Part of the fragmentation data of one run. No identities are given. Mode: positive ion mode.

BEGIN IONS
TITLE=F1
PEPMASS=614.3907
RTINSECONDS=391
614.393 999
611.418 126
612.421 119
611.405 86
135.080 80
612.366 69
612.403 69
311.251 65
201.166 62
595.431 55
227.126 53
412.358 53
299.154 52
355.278 52
429.365 50
135.114 48
611.341 47
161.138 46
123.121 45
241.187 45
264.169 45
291.190 44
98.959 43
235.201 43
279.215 43
347.239 43
121.069 42
201.090 42
203.046 42
339.249 42
363.181 42
379.287 42
456.408 42
191.100 41
335.177 41
428.311 41
END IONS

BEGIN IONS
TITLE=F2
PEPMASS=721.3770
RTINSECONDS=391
721.379 999
719.481 378
355.283 346
601.428 258
125.093 245
195.059 180
356.296 170
425.307 161
437.217 153
403.248 144
379.675 142
175.154 140
211.088 138
141.122 133
363.224 133
415.721 133
157.096 129
223.134 129
307.228 129
149.091 125
365.246 125
175.120 120
410.269 120
92.055 118
356.362 118
371.217 118
231.099 116
351.200 116
261.165 114
315.145 114
319.179 114
180.075 112
232.098 112
271.216 112
413.245 112
592.378 112
END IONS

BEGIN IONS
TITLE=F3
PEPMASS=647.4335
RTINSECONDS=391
647.431 999
645.432 133
173.131 105
184.072 91
644.469 74
614.397 65
485.293 55
529.336 54
531.377 54
615.376 53
199.104 52
149.091 48
493.350 46
155.089 45
423.327 44
152.117 44
159.054 44
199.031 44
149.133 43
174.156 43
253.165 43
261.255 42
357.226 42
487.342 42
531.412 42
193.128 41
461.200 41
185.134 41
475.379 41
137.098 39
235.156 39
338.260 39
475.308 39
153.058 38
223.057 38
334.254 38
END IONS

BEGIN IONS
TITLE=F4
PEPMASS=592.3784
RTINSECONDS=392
592.381 999
589.406 180
590.412 147
590.446 118
551.332 73
552.342 57
321.243 55
552.303 51
109.101 48
255.222 47
141.089 47
311.263 45
339.259 45
223.143 43
561.339 43
246.168 41
267.199 40
376.280 40
123.099 38
211.061 38
455.334 38
499.946 38
536.020 37
395.371 36
405.383 36
200.797 36
278.213 36
291.123 36
408.246 36
281.196 35
333.275 35
573.436 35
289.168 34
260.209 34
436.203 34
497.295 34
END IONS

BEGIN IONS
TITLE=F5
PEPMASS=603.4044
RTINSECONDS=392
603.405 999
601.391 353
307.190 139
570.869 110
163.073 108
305.135 103
253.114 92
105.034 84
251.125 80
565.367 69
600.405 66
351.256 61
455.326 59
600.362 58
108.090 57
360.254 57
105.068 56
226.102 56
279.156 56
135.084 54
177.844 54
285.176 54
312.300 54
65.013 53
323.238 52
151.106 51
146.071 50
345.240 50
397.224 50
163.115 49
193.108 49
588.363 49
177.155 48
214.140 48
535.279 48
161.097 47
END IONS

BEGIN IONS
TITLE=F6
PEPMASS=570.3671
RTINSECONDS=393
570.367 999
568.368 89
567.396 78
319.242 61
567.347 52
369.246 48
243.126 45
311.256 40
209.112 40
457.331 38
181.139 37
531.348 37
322.277 33
549.377 33
363.249 32
130.004 32
319.221 31
393.314 31
379.269 30
331.235 30
355.218 30
128.071 29
301.135 29
113.062 29
366.783 29
179.100 28
288.124 28
437.308 28
276.121 28
127.080 27
160.976 27
233.147 27
107.083 26
318.206 26
383.232 26
543.240 26
END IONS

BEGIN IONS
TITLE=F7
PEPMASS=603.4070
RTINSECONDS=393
603.404 999
601.366 211
571.371 196
163.075 187
145.106 180
302.212 178
570.873 168
601.401 146
249.137 144
305.136 131
570.371 128
121.161 124
417.234 120
555.367 120
172.128 115
345.215 111
286.220 109
580.084 107
105.037 105
141.073 104
304.675 104
416.268 104
599.959 104
107.081 102
542.368 102
573.360 102
93.066 100
219.174 100
246.143 100
103.102 98
286.177 98
161.122 96
307.187 96
314.800 96
569.354 96
171.111 94
END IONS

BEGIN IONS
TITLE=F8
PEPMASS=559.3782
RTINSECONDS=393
559.381 999
557.363 230
556.402 61
261.103 59
311.258 58
137.098 46
497.335 38
543.387 38
246.143 35
329.209 35
171.115 34
277.135 33
163.037 33
250.187 32
95.087 31
163.119 31
305.154 31
123.049 30
180.094 30
166.083 30
188.102 30
281.096 29
335.308 29
540.341 29
343.308 29
541.304 29
205.198 28
379.175 28
524.404 28
129.056 27
265.146 27
463.303 27
526.843 27
205.137 27
275.200 27
311.299 27
END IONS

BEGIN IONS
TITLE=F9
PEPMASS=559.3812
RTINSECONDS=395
559.384 999
557.371 161
526.345 148
105.066 139
311.255 129
526.838 121
513.356 119
399.196 111
515.344 109
331.213 106
149.103 102
133.102 97
393.301 97
388.173 96
150.142 92
251.175 90
308.174 90
542.472 90
191.096 89
262.208 89
319.233 89
161.095 87
392.250 87
501.357 87
194.125 85
321.214 85
464.336 85
181.142 84
191.070 84
525.333 84
117.070 82
168.144 82
217.089 82
557.307 82
171.125 80
187.107 80
END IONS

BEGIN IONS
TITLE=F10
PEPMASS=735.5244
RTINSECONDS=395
735.521 999
733.443 62
733.485 53
732.454 40
311.251 40
461.239 39
477.325 33
545.342 33
635.374 33
147.119 32
251.125 32
327.238 31
439.229 31
578.385 31
577.438 30
193.117 29
481.520 29
330.157 29
635.486 29
607.366 27
180.110 27
435.298 24
548.351 24
481.328 24
349.150 24
732.492 24
233.154 23
347.234 23
391.297 23
716.442 23
547.331 22
227.146 22
301.190 22
465.309 22
543.385 22
611.357 22
END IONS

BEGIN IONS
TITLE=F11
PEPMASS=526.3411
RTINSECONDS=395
526.341 999
329.209 37
387.251 36
523.315 27
107.083 25
471.317 25
524.317 23
165.128 21
523.349 20
507.324 19
483.385 19
330.246 19
366.306 19
524.363 18
285.222 18
355.238 18
501.775 17
491.373 17
277.166 16
285.174 16
425.308 16
286.173 16
132.019 16
511.327 16
163.148 15
107.970 15
388.259 15
185.132 14
244.159 14
486.350 14
233.108 14
275.159 14
314.215 14
433.342 14
188.103 14
209.121 14
END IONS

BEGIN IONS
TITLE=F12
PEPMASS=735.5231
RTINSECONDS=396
735.521 999
733.476 47
365.136 44
733.528 38
437.217 33
105.070 32
563.377 31
547.361 31
201.138 31
125.098 29
732.500 27
227.117 26
376.941 26
267.117 25
72.080 24
138.092 24
410.374 24
531.362 23
159.116 23
433.303 23
383.337 23
450.371 23
719.469 23
581.375 22
612.425 22
189.131 22
209.055 21
431.263 21
717.456 21
52.992 21
145.109 21
169.107 21
194.130 21
377.296 21
393.216 21
480.182 21
END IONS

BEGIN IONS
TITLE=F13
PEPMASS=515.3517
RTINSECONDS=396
513.351 999
249.143 302
279.163 237
289.174 220
397.266 183
263.157 175
457.343 175
93.069 155
157.119 155
166.103 155
297.163 155
455.317 152
112.045 149
211.095 147
233.154 144
292.186 144
395.281 144
374.285 141
157.099 138
171.099 138
177.126 138
265.095 138
267.161 138
313.204 138
396.274 138
416.285 138
140.109 135
312.683 135
498.371 135
97.036 133
189.123 133
217.130 133
289.094 133
357.219 133
275.091 130
340.011 130
END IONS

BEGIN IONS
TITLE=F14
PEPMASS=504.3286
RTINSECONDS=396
504.328 999
501.371 70
233.114 42
502.350 42
437.300 24
265.145 24
487.336 24
485.360 23
483.298 23
465.301 22
167.067 22
270.130 22
273.187 22
149.113 21
56.964 21
452.932 21
265.273 20
128.062 20
152.063 20
161.057 20
163.119 20
197.170 20
484.361 19
243.877 19
299.942 19
368.254 19
293.209 18
445.287 18
147.119 18
229.113 18
323.021 18
461.213 18
199.130 18
133.100 17
142.031 17
161.097 17
END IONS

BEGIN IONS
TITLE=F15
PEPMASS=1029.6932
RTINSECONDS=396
1029.687 999
513.349 240
1027.729 225
704.445 189
184.074 160
531.361 157
1027.643 151
402.258 134
587.435 127
434.316 125
497.296 113
703.506 113
1026.680 113
84.880 108
237.185 106
587.389 106
221.974 104
692.327 104
1027.594 104
263.110 102
1025.665 102
365.229 100
376.184 100
425.296 100
529.375 100
699.372 100
859.603 100
161.095 98
280.204 98
97.040 96
107.090 96
157.102 96
193.122 96
227.072 96
503.357 96
561.349 96
END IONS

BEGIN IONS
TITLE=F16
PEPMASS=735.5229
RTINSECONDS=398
735.524 999
733.447 153
731.471 83
417.226 69
133.098 62
547.352 61
731.425 59
267.124 57
239.094 56
295.222 53
435.216 52
535.344 51
732.417 51
122.100 49
231.134 48
550.362 48
355.288 47
688.445 47
403.287 46
351.171 45
490.367 45
171.117 44
587.342 44
617.443 44
277.158 42
345.164 42
419.254 42
563.359 42
125.093 42
637.399 41
228.137 40
494.322 40
124.958 39
261.140 39
439.224 39
725.142 39
END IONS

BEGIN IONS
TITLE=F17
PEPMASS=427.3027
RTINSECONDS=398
427.303 999
425.292 300
204.079 191
110.094 173
111.042 167
121.072 163
310.227 157
107.086 154
179.180 148
207.173 148
119.083 145
201.170 145
236.233 142
343.168 142
177.161 139
183.809 139
58.918 136
157.012 136
282.251 136
424.325 136
147.124 133
251.207 133
189.011 130
282.285 130
282.325 130
321.201 130
386.350 130
296.153 127
142.938 124
172.110 124
177.126 124
380.323 124
386.275 124
130.034 121
167.076 121
200.144 121
END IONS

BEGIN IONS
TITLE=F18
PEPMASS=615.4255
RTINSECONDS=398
615.422 999
613.420 298
613.377 224
365.140 205
612.384 138
46.916 117
169.101 117
345.193 113
265.132 106
317.176 103
327.860 103
403.280 103
612.425 98
427.322 96
326.272 95
95.097 93
367.126 93
546.381 93
195.132 92
209.046 92
111.079 89
294.229 89
331.257 89
359.181 89
187.110 87
385.311 87
105.070 85
297.204 85
419.488 85
141.085 84
173.127 84
207.113 84
241.133 84
267.187 84
553.385 84
147.121 82
END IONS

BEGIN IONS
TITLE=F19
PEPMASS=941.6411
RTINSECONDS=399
941.638 999
428.225 63
939.605 63
427.212 58
643.404 47
467.307 43
261.234 41
450.283 41
387.246 40
211.102 40
560.286 39
566.260 39
97.115 38
577.353 38
287.008 36
417.267 36
437.304 34
937.607 34
937.544 34
353.008 32
630.369 32
136.004 32
275.128 32
513.267 32
291.687 31
335.189 31
346.203 31
470.337 31
545.322 31
315.210 31
599.377 31
724.367 31
144.091 30
109.105 30
178.125 30
269.236 30
END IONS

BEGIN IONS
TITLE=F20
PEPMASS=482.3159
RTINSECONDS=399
482.315 999
480.348 75
479.337 52
465.303 35
299.203 32
175.150 31
321.237 31
153.154 31
204.136 30
445.349 30
191.142 29
352.283 29
421.303 29
152.147 29
203.186 29
438.766 29
115.856 28
260.228 28
475.892 28
479.294 28
207.065 28
266.742 28
319.966 28
233.074 27
151.150 27
380.160 27
469.347 27
110.093 26
149.093 26
201.161 26
219.095 26
269.229 26
313.056 26
365.209 26
127.083 25
225.168 25
END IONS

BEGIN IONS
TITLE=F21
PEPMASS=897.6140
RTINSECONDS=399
897.615 999
427.215 32
895.541 29
499.364 26
893.549 25
175.114 25
895.596 21
894.539 21
403.216 20
170.084 20
755.429 20
275.174 18
381.233 18
482.329 18
824.508 18
418.227 17
95.087 17
365.186 17
500.386 17
193.124 16
373.231 16
359.203 16
158.091 16
393.228 16
166.129 16
260.145 16
713.441 16
521.386 15
699.420 15
251.140 15
587.364 15
263.753 15
413.261 15
485.163 15
219.169 15
219.127 14
END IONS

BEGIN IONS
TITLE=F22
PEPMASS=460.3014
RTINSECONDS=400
460.300 999
457.340 65
285.243 46
458.351 44
205.117 39
458.301 35
442.336 35
441.322 34
146.108 33
182.107 33
107.051 31
400.222 30
344.303 29
457.296 28
161.057 28
165.130 28
217.122 28
200.113 27
410.209 27
144.072 27
157.087 27
217.195 27
229.217 27
229.253 27
247.220 27
135.084 26
257.161 26
319.194 26
415.215 26
114.088 26
457.792 26
113.103 25
155.985 25
179.112 25
END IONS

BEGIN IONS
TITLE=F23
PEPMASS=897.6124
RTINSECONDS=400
897.611 999
894.557 35
147.115 29
428.200 29
895.587 26
790.717 24
333.208 24
554.351 23
417.227 22
603.359 22
291.159 22
388.879 22
238.065 22
321.208 20
197.131 20
436.220 20
895.916 20
107.087 19
137.096 19
427.205 19
571.330 19
585.333 19
249.153 19
388.153 19
230.160 19
445.288 19
786.479 19
299.165 18
441.335 18
133.120 18
893.579 18
138.101 18
247.117 18
789.516 18
231.090 17
411.310 17
END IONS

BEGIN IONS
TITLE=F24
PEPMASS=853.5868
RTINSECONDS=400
853.586 999
851.551 24
184.073 22
293.167 21
133.099 20
507.290 19
367.949 18
419.224 18
427.209 18
835.498 16
849.510 16
377.261 16
507.340 15
319.222 15
503.307 15
228.946 15
827.607 14
145.944 14
405.947 13
355.308 13
511.324 13
542.314 13
147.116 13
335.214 12
401.227 12
415.255 12
850.538 12
417.194 12
503.184 12
355.282 12
388.302 12
335.174 12
414.259 12
128.069 12
184.107 11
241.059 11
END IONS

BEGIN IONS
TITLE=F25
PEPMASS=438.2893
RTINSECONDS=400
438.289 999
435.307 57
436.278 53
293.207 44
188.154 39
239.133 39
151.084 39
157.114 39
201.169 39
169.128 38
436.390 38
111.046 37
165.097 37
399.375 37
430.912 37
207.176 37
254.096 37
297.187 37
137.061 35
177.176 35
285.192 35
373.270 35
139.070 34
195.110 34
270.225 34
416.350 34
160.130 33
175.109 33
199.152 33
285.246 33
405.323 33
419.295 33
260.257 32
331.195 32
END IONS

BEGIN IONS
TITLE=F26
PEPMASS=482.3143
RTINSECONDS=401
482.316 999
479.340 953
480.344 593
123.118 259
427.213 200
273.178 196
307.204 196
161.132 190
247.167 190
334.770 190
196.911 187
163.110 174
241.146 174
435.236 170
120.089 167
121.098 167
125.098 167
184.095 167
213.030 167
133.155 164
151.109 164
153.097 164
222.182 164
441.352 164
129.052 160
165.169 160
166.082 160
235.137 160
272.111 160
289.182 160
246.140 157
267.265 157
335.170 157
443.309 157
END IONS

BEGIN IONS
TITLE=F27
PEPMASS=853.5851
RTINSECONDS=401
853.585 999
851.553 15
764.538 14
297.162 13
808.011 13
184.076 12
671.457 12
579.353 12
493.315 12
138.094 12
277.219 12
391.199 12
850.575 11
191.149 11
235.128 11
360.235 11
665.463 11
191.109 10
244.119 10
254.191 10
295.235 10
554.752 10
648.448 10
537.337 10
849.558 10
153.055 10
378.149 10
474.693 10
515.380 10
665.585 10
851.653 10
259.137 10
678.498 10
183.095 10
189.881 10
221.136 10
END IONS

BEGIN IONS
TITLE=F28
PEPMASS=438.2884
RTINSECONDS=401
438.288 999
159.079 44
355.259 35
436.319 34
386.982 33
436.352 33
119.093 32
169.073 29
121.068 29
199.155 28
147.120 27
150.093 27
299.247 27
322.273 27
175.088 27
205.188 27
376.280 27
354.974 26
187.159 26
309.242 26
310.222 26
436.293 26
165.130 25
174.134 25
233.156 25
283.167 25
220.049 25
311.053 25
365.736 25
124.118 24
163.041 24
229.147 24
259.186 24
318.210 24
436.385 24
423.331 24
END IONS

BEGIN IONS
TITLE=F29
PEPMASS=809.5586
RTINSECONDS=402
809.558 999
184.074 91
107.087 20
807.543 18
185.085 16
807.482 15
467.296 14
791.474 13
499.266 13
301.162 12
806.536 12
215.189 11
301.206 11
511.325 10
790.492 10
169.106 10
259.167 10
123.118 10
444.364 10
434.290 9
416.223 9
365.200 9
773.310 9
167.120 9
247.192 9
354.199 9
625.437 9
148.121 9
149.056 9
208.124 9
457.294 9
490.216 8
806.613 8
163.036 8
227.132 8
295.173 8
END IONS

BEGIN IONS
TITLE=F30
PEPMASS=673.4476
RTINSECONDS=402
673.446 999
671.453 182
614.363 122
670.436 120
453.302 116
234.077 104
266.154 98
234.159 93
559.330 93
671.391 92
135.116 85
403.259 81
657.414 78
245.150 75
554.382 75
613.369 74
399.259 73
427.381 73
177.115 72
385.195 71
253.199 69
413.283 69
201.130 68
488.320 68
161.089 66
359.224 66
159.124 65
291.187 65
427.207 65
491.229 65
119.083 63
204.810 63
307.186 63
310.156 63
349.229 63
417.305 63
END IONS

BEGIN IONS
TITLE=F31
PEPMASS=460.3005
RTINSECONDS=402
460.304 999
457.352 398
458.359 189
458.289 186
417.322 161
201.082 157
247.114 149
365.317 140
153.101 132
172.123 128
283.204 126
415.359 126
164.923 121
165.127 119
231.118 119
157.097 117
429.768 117
175.157 115
255.114 115
239.191 113
282.167 113
381.354 111
427.825 111
440.240 111
229.186 109
269.212 109
275.265 109
287.220 109
458.800 109
163.077 107
202.163 107
285.244 107
442.303 107
125.097 105
394.746 105
410.704 105
END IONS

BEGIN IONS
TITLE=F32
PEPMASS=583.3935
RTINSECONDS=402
583.390 999
581.397 239
526.372 108
313.273 91
317.206 73
512.324 72
362.268 69
491.386 67
187.129 66
233.113 66
325.202 65
158.115 62
124.052 60
204.147 58
205.122 56
261.133 56
191.185 55
509.334 55
97.061 54
229.243 54
402.345 54
525.366 54
223.134 53
410.241 52
499.448 52
566.878 52
122.007 51
199.132 51
343.222 51
387.342 51
191.108 50
319.257 50
489.877 50
109.095 49
257.188 49
135.989 48
END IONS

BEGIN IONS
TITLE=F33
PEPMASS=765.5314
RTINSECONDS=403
765.531 999
763.515 19
704.423 16
235.170 13
730.580 11
261.150 11
294.180 11
184.073 11
275.196 11
427.235 10
762.427 10
481.307 10
561.366 10
367.182 10
455.286 9
593.379 9
319.237 9
689.456 8
234.223 8
657.369 8
180.035 8
251.197 8
511.396 8
362.218 8
356.857 8
555.413 8
630.492 8
215.148 8
217.164 8
430.271 8
605.407 8
763.865 8
217.142 7
564.391 7
738.465 7
762.510 7
END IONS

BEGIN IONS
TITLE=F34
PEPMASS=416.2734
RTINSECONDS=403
416.270 999
413.320 308
111.117 230
414.328 230
119.091 203
401.342 197
295.060 167
165.130 157
207.115 149
278.246 146
365.249 146
75.080 140
123.077 140
149.132 135
181.048 135
288.195 135
179.137 132
315.163 132
366.318 132
295.225 130
386.274 130
414.456 130
109.060 127
147.116 127
184.076 127
97.134 124
121.067 124
135.116 124
143.888 124
163.072 124
271.216 124
307.287 124
360.220 124
95.087 122
185.154 122
295.280 122
END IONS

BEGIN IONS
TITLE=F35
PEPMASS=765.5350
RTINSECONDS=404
765.533 999
763.504 15
105.068 8
466.323 8
267.117 7
281.193 7
175.144 7
333.167 7
427.250 7
215.107 6
579.378 6
383.190 6
739.255 6
483.220 6
247.058 6
259.161 6
562.348 6
141.068 6
354.304 6
248.103 6
395.209 6
447.287 6
453.262 6
581.445 6
95.087 6
258.118 6
285.185 6
419.215 6
497.282 5
610.399 5
761.458 5
133.099 5
249.225 5
319.154 5
227.090 5
245.077 5
END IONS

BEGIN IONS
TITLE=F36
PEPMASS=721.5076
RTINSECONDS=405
721.507 999
719.448 41
197.119 12
718.485 12
647.458 11
559.367 10
393.227 10
717.404 10
402.231 9
375.197 9
419.231 9
409.183 8
709.452 8
272.088 8
653.443 8
703.511 8
127.042 8
466.331 8
704.450 8
603.382 8
323.138 7
165.952 7
291.235 7
534.347 7
525.292 7
97.104 7
175.157 7
336.252 7
345.160 7
523.794 7
717.526 7
718.682 7
300.242 7
323.915 7
335.195 7
393.101 7
END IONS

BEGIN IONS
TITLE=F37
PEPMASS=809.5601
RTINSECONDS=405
809.558 999
184.073 617
807.548 163
497.374 108
806.556 100
405.237 92
291.166 82
417.340 79
467.358 76
125.000 73
483.306 71
163.147 68
483.265 67
465.337 65
543.347 64
567.365 62
635.401 60
778.863 60
153.092 58
299.197 58
518.292 58
619.873 58
670.397 58
673.484 58
807.504 58
807.445 56
185.107 55
185.075 54
128.073 53
133.070 53
412.246 53
472.293 53
134.063 52
222.090 52
236.166 52
298.917 52
END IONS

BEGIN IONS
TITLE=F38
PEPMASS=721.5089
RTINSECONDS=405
721.508 999
719.453 22
717.446 8
465.328 8
718.521 6
219.164 5
267.125 5
718.358 5
END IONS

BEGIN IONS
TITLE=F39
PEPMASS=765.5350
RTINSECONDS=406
765.533 999
763.530 36
159.115 33
581.393 32
267.125 31
762.521 30
245.152 30
433.276 30
491.277 30
367.203 29
763.502 29
503.387 28
589.413 28
341.145 28
525.306 27
761.477 27
107.088 26
125.100 26
297.214 26
467.260 26
371.226 25
235.137 25
466.343 25
472.362 25
700.470 25
365.198 24
401.223 24
468.223 24
217.125 24
423.333 24
447.273 24
147.090 24
165.110 24
205.120 24
213.081 24
447.165 24
END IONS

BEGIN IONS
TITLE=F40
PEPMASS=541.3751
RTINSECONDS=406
541.370 999
539.366 234
471.259 138
287.148 116
449.283 113
121.060 111
485.347 108
399.221 106
434.399 106
217.083 103
196.100 100
132.094 98
446.295 98
539.840 96
139.040 95
277.206 93
386.178 91
138.127 90
229.196 90
193.123 88
121.104 86
135.117 86
173.135 86
95.087 85
142.943 85
481.382 85
524.332 85
117.066 83
118.984 83
168.092 83
181.107 83
238.049 83
275.157 83
72.934 81
109.027 81
143.083 81
END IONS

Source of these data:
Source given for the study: Homo sapiens
Mass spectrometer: maXis
Preparation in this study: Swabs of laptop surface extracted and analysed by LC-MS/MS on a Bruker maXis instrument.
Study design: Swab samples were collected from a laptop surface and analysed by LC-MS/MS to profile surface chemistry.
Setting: laptop surface
Material: laptop surface swab
Project: laptop v3
